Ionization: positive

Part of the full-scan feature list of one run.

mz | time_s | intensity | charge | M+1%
199.990 | 1079 | 2.6e1 | - | -
136.459 | 1079 | 1.4e1 | - | -
566.672 | 1079 | 8.1e0 | - | -
433.770 | 1079 | 5.1e0 | - | -
150.452 | 1079 | 4.1e0 | - | -
187.964 | 1079 | 1.9e1 | - | -
293.860 | 1079 | 1.0e1 | - | -
306.903 | 1079 | 9.1e0 | - | -
495.832 | 1079 | 8.1e0 | - | -
149.955 | 1080 | 3.5e1 | - | -
126.960 | 1080 | 2.0e1 | - | -
153.002 | 1080 | 1.5e1 | - | -
454.785 | 1080 | 1.2e1 | - | -
359.811 | 1080 | 1.1e1 | - | -
100.511 | 1080 | 2.0e1 | - | -
217.861 | 1080 | 1.2e1 | - | -
206.435 | 1080 | 1.2e1 | - | -
173.006 | 1080 | 4.9e0 | - | -
654.633 | 1080 | 3.0e0 | - | -
598.651 | 1081 | 1.3e1 | - | -
256.900 | 1081 | 2.7e1 | - | -
509.718 | 1081 | 2.5e1 | - | -
262.862 | 1081 | 2.4e1 | - | -
552.671 | 1082 | 1.0e1 | - | -
235.868 | 1082 | 8.1e0 | - | -
335.810 | 1082 | 6.1e0 | - | -
700.580 | 1082 | 5.1e0 | - | -
131.975 | 1082 | 2.2e1 | - | -
217.865 | 1082 | 1.6e1 | - | -
247.870 | 1083 | 1.8e1 | - | -
242.888 | 1083 | 1.4e1 | - | -
176.976 | 1083 | 1.2e1 | - | -
100.016 | 1083 | 7.1e0 | - | -
480.726 | 1083 | 3.8e1 | - | -
305.913 | 1083 | 1.3e1 | - | -
234.952 | 1083 | 9.1e0 | - | -
103.958 | 1083 | 7.1e0 | - | -
208.425 | 1083 | 7.1e0 | - | -
115.970 | 1084 | 3.7e1 | 1 | 11
109.021 | 1084 | 1.6e1 | - | -
105.960 | 1084 | 5.1e0 | - | -
263.869 | 1084 | 3.8e1 | - | -
137.992 | 1084 | 1.1e1 | - | -
199.422 | 1084 | 6.9e0 | - | -
244.871 | 1085 | 3.0e1 | - | -
242.895 | 1085 | 1.5e1 | - | -
132.977 | 1085 | 1.0e1 | - | -
464.719 | 1085 | 8.1e0 | - | -
316.803 | 1085 | 7.9e0 | - | -
299.913 | 1086 | 2.4e1 | - | -
151.952 | 1086 | 1.1e1 | - | -
275.895 | 1086 | 3.8e1 | - | -
241.891 | 1086 | 3.0e1 | - | -
140.997 | 1086 | 1.3e1 | - | -
452.718 | 1086 | 6.1e0 | - | -
230.884 | 1087 | 1.1e1 | - | -
165.445 | 1087 | 4.1e0 | - | -
336.864 | 1088 | 1.2e1 | - | -
248.866 | 1088 | 1.2e1 | - | -
244.874 | 1088 | 2.9e1 | - | -
453.788 | 1089 | 2.8e1 | - | -
241.886 | 1089 | 2.8e1 | - | -
260.871 | 1089 | 1.5e1 | - | -
140.959 | 1089 | 1.4e1 | - | -
127.972 | 1089 | 7.1e0 | - | -
186.427 | 1089 | 4.1e0 | - | -
224.001 | 1090 | 4.1e0 | - | -
112.963 | 1090 | 3.4e1 | - | -
235.874 | 1090 | 1.0e1 | - | -
131.931 | 1090 | 7.6e0 | - | -
125.970 | 1090 | 7.1e0 | - | -
206.436 | 1091 | 6.1e0 | - | -
244.870 | 1091 | 2.8e1 | - | -
163.944 | 1091 | 6.1e0 | - | -
523.722 | 1091 | 4.1e0 | - | -
117.938 | 1092 | 1.9e1 | - | -
109.027 | 1092 | 7.1e0 | - | -
153.001 | 1092 | 7.1e0 | - | -
698.586 | 1092 | 5.1e0 | - | -
553.681 | 1093 | 3.0e0 | - | -
337.854 | 1093 | 3.0e0 | - | -
248.865 | 1094 | 1.1e1 | - | -
265.884 | 1094 | 6.1e0 | - | -
185.994 | 1095 | 8.0e0 | - | -
270.899 | 1095 | 7.1e0 | - | -
155.973 | 1096 | 1.1e1 | - | -
275.883 | 1096 | 1.1e1 | - | -
129.966 | 1096 | 5.1e0 | - | -
171.998 | 1096 | 1.1e1 | - | -
110.521 | 1096 | 8.1e0 | - | -
102.015 | 1096 | 3.0e0 | - | -
424.769 | 1096 | 2.0e0 | - | -
480.713 | 1097 | 1.2e1 | - | -
195.918 | 1097 | 4.1e0 | - | -
124.956 | 1097 | 9.1e0 | - | -
318.803 | 1098 | 1.5e1 | - | -
153.948 | 1098 | 7.3e0 | - | -
293.850 | 1098 | 5.1e0 | - | -
259.889 | 1098 | 1.9e1 | - | -
100.931 | 1098 | 7.1e0 | - | -
108.964 | 1099 | 8.0e0 | - | -
145.943 | 1099 | 3.6e1 | - | -
287.890 | 1099 | 3.1e1 | - | -
142.630 | 1099 | 5.1e0 | - | -
455.764 | 1100 | 5.1e0 | - | -
103.947 | 1100 | 3.0e0 | - | -
145.930 | 1101 | 2.5e1 | - | -
156.968 | 1101 | 1.3e1 | - | -
149.958 | 1101 | 1.3e1 | - | -
117.939 | 1101 | 2.8e1 | - | -
144.988 | 1101 | 8.1e0 | - | -
159.973 | 1102 | 3.5e1 | - | -
111.971 | 1102 | 3.1e1 | - | -
415.743 | 1102 | 3.0e0 | - | -
277.885 | 1102 | 6.1e0 | - | -
241.887 | 1104 | 1.7e1 | - | -
135.950 | 1104 | 1.3e1 | - | -
125.968 | 1104 | 8.1e0 | - | -
100.510 | 1104 | 7.1e0 | - | -
110.971 | 1104 | 3.0e0 | - | -
304.894 | 1105 | 1.7e1 | - | -
140.999 | 1105 | 8.1e0 | - | -
131.972 | 1105 | 7.4e0 | - | -
494.807 | 1105 | 3.0e0 | - | -
178.992 | 1105 | 3.0e0 | - | -
145.936 | 1105 | 3.6e1 | - | -
102.090 | 1106 | 4.1e0 | - | -
408.793 | 1106 | 2.4e1 | - | -
223.993 | 1106 | 3.0e0 | - | -
143.963 | 1107 | 3.5e1 | - | -
135.943 | 1107 | 1.1e1 | - | -
101.968 | 1107 | 9.1e0 | - | -
105.965 | 1107 | 6.1e0 | - | -
158.003 | 1107 | 7.5e0 | - | -
157.970 | 1107 | 4.1e0 | - | -
159.970 | 1108 | 3.0e1 | - | -
263.869 | 1108 | 1.9e1 | - | -
116.975 | 1108 | 3.0e0 | - | -
287.901 | 1109 | 1.7e1 | - | -
107.958 | 1109 | 1.1e1 | - | -
163.943 | 1110 | 1.2e1 | - | -
129.957 | 1110 | 5.1e0 | - | -
523.765 | 1111 | 4.1e0 | - | -
115.965 | 1112 | 8.1e0 | - | -
142.968 | 1112 | 3.4e1 | - | -
112.959 | 1112 | 1.5e1 | - | -
131.934 | 1112 | 5.1e0 | - | -
158.022 | 1112 | 3.0e0 | - | -
100.934 | 1113 | 9.1e0 | - | -
303.883 | 1113 | 1.3e1 | - | -
116.968 | 1113 | 3.0e0 | - | -
154.974 | 1114 | 1.1e1 | - | -
118.944 | 1114 | 3.2e1 | - | -
471.801 | 1114 | 3.0e0 | - | -
109.977 | 1115 | 2.0e0 | - | -
116.949 | 1116 | 6.4e0 | - | -
102.096 | 1116 | 5.1e0 | - | -
244.874 | 1116 | 5.1e0 | - | -
185.987 | 1116 | 4.1e0 | - | -
140.962 | 1117 | 1.0e1 | - | -
143.962 | 1118 | 3.5e1 | - | -
142.965 | 1118 | 3.0e1 | - | -
135.944 | 1118 | 1.7e1 | - | -
101.967 | 1118 | 5.1e0 | - | -
297.084 | 1118 | 4.1e0 | - | -
103.958 | 1118 | 3.0e0 | - | -
159.969 | 1119 | 2.4e1 | - | -
111.971 | 1119 | 1.0e1 | - | -
146.941 | 1119 | 1.8e1 | - | -
125.965 | 1119 | 4.1e0 | - | -
111.028 | 1120 | 5.1e0 | - | -
163.943 | 1121 | 1.1e1 | - | -
100.937 | 1121 | 1.3e1 | - | -
116.959 | 1121 | 6.1e0 | - | -
258.892 | 1122 | 3.3e1 | - | -
182.960 | 1122 | 1.2e1 | - | -
246.866 | 1123 | 1.8e1 | - | -
101.048 | 1123 | 5.1e0 | - | -
160.968 | 1123 | 3.0e0 | - | -
135.947 | 1123 | 2.1e1 | - | -
152.972 | 1123 | 4.1e0 | - | -
103.966 | 1123 | 3.0e0 | - | -
145.934 | 1124 | 3.3e1 | - | -
184.990 | 1124 | 1.1e1 | - | -
512.811 | 1125 | 5.1e0 | - | -
140.996 | 1126 | 9.1e0 | - | -
139.970 | 1126 | 2.8e1 | - | -
105.960 | 1126 | 3.2e0 | - | -
131.980 | 1127 | 3.0e0 | - | -
163.940 | 1127 | 1.1e1 | - | -
159.969 | 1128 | 2.0e1 | - | -
100.934 | 1128 | 1.2e1 | - | -
409.780 | 1128 | 5.1e0 | - | -
114.968 | 1129 | 1.6e1 | - | -
142.707 | 1130 | 2.0e0 | - | -
154.973 | 1130 | 9.1e0 | - | -
142.707 | 1132 | 2.0e0 | - | -
128.952 | 1133 | 3.7e1 | 1 | 11
116.954 | 1133 | 5.1e0 | - | -
363.793 | 1133 | 4.1e0 | - | -
